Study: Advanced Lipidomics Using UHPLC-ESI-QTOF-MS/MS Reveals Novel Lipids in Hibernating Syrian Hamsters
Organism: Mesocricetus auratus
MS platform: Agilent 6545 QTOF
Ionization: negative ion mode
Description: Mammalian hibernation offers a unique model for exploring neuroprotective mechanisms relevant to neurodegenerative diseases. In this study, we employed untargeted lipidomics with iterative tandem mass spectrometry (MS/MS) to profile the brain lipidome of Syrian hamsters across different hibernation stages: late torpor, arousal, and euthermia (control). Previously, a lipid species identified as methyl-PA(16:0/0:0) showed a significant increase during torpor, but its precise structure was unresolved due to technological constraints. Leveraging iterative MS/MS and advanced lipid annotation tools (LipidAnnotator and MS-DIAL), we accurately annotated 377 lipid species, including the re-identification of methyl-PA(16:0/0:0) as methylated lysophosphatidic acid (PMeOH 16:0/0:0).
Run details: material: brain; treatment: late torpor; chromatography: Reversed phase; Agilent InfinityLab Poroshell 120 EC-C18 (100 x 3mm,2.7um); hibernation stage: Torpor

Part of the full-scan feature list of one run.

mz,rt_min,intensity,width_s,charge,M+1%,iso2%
281.248,0.66,2.4e3,17,-,-,-
347.047,0.67,2.6e3,2,-,-,-
607.173,0.68,7.7e3,2,-,-,-
403.007,0.68,4.2e3,2,-,-,-
226.035,0.68,4.1e3,4,-,-,-
629.155,0.68,3.6e3,2,-,-,-
629.274,0.68,2.5e3,2,-,-,-
581.274,0.68,2.1e3,2,-,-,-
367.028,0.68,2.0e3,2,-,-,-
615.258,0.68,1.9e3,2,-,-,-
329.086,0.68,1.9e3,8,-,-,-
609.305,0.68,1.6e3,2,-,-,-
305.215,0.68,1.5e3,4,-,-,-
410.085,0.68,1.4e3,2,-,-,-
432.123,0.68,1.0e3,2,-,-,-
613.139,0.69,5.5e3,2,1,28,-
391.032,0.69,4.8e3,3,-,-,-
356.073,0.69,4.7e3,2,-,-,-
282.029,0.69,3.2e3,3,-,-,-
222.007,0.69,2.6e3,3,-,-,-
301.092,0.69,2.6e3,5,-,-,-
211.061,0.69,2.6e3,7,-,-,-
302.097,0.69,2.5e3,3,-,-,-
528.114,0.69,2.1e3,2,-,-,-
530.095,0.69,1.8e3,2,-,-,-
284.087,0.69,1.8e3,2,-,-,-
277.183,0.69,1.7e3,3,-,-,-
398.085,0.69,1.6e3,2,-,-,-
485.164,0.69,1.6e3,2,-,-,-
342.058,0.69,1.6e3,2,-,-,-
299.077,0.69,1.6e3,3,-,-,-
385.111,0.69,1.6e3,3,-,-,-
320.062,0.69,1.5e3,3,-,-,-
248.023,0.69,1.5e3,2,-,-,-
412.100,0.69,1.4e3,3,-,-,-
341.088,0.69,1.4e3,4,-,-,-
606.074,0.69,1.2e3,2,-,-,-
327.071,0.69,1.2e3,2,-,-,-
430.109,0.69,1.2e3,2,-,-,-
281.044,0.69,1.1e3,2,-,-,-
427.124,0.69,1.1e3,2,-,-,-
200.056,0.69,4.7e3,4,-,-,-
290.978,0.69,4.6e3,2,-,-,-
112.040,0.69,4.5e3,3,-,-,-
370.091,0.69,4.2e3,3,-,-,-
186.041,0.69,3.7e3,3,-,-,-
384.106,0.69,3.0e3,2,-,-,-
188.983,0.69,2.7e3,3,-,-,-
216.051,0.69,2.5e3,3,-,-,-
398.120,0.69,2.4e3,2,-,-,-
412.137,0.69,2.0e3,3,-,-,-
317.088,0.69,1.9e3,3,-,-,-
399.128,0.69,1.8e3,4,-,-,-
359.096,0.69,1.8e3,3,-,-,-
275.083,0.69,1.6e3,5,-,-,-
456.128,0.69,1.4e3,2,-,-,-
397.114,0.69,1.3e3,2,-,-,-
347.097,0.69,1.2e3,2,-,-,-
369.119,0.69,1.1e3,5,-,-,-
224.023,0.70,7.8e3,3,-,-,-
401.051,0.70,4.7e3,2,-,-,-
268.012,0.70,4.6e3,3,-,-,-
158.973,0.70,4.1e3,2,-,-,-
156.030,0.70,3.6e3,4,-,-,-
230.067,0.70,2.9e3,3,-,-,-
229.108,0.70,2.5e3,3,-,-,-
245.066,0.70,2.4e3,3,-,-,-
226.003,0.70,2.2e3,2,-,-,-
357.119,0.70,2.0e3,4,-,-,-
244.084,0.70,1.8e3,3,-,-,-
454.144,0.70,1.6e3,3,-,-,-
440.131,0.70,1.6e3,3,-,-,-
487.182,0.70,1.5e3,5,-,-,-
160.024,0.70,1.4e3,2,-,-,-
202.035,0.70,1.4e3,3,-,-,-
355.102,0.70,1.2e3,5,-,-,-
131.035,0.71,7.4e3,4,-,-,-
238.038,0.71,6.5e3,3,-,-,-
115.076,0.71,5.8e3,2,-,-,-
124.966,0.71,5.4e3,2,-,-,-
114.020,0.71,5.3e3,3,-,-,-
241.012,0.71,4.4e3,2,-,-,-
173.081,0.71,4.3e3,3,-,-,-
202.072,0.71,3.8e3,3,-,-,-
159.066,0.71,3.6e3,3,-,-,-
333.061,0.71,2.9e3,2,-,-,-
254.034,0.71,2.7e3,2,-,-,-
445.053,0.71,2.6e3,2,-,-,-
244.046,0.71,2.5e3,3,-,-,-
300.045,0.71,2.3e3,2,-,-,-
343.102,0.71,2.1e3,4,-,-,-
270.028,0.71,2.1e3,2,-,-,-
325.098,0.71,2.1e3,2,-,-,-
356.111,0.71,2.0e3,4,-,-,-
256.056,0.71,1.8e3,3,-,-,-
314.063,0.71,1.8e3,2,-,-,-
387.124,0.71,1.6e3,4,-,-,-
315.078,0.71,1.4e3,4,-,-,-
242.068,0.71,1.4e3,3,-,-,-
375.129,0.71,1.2e3,8,-,-,-
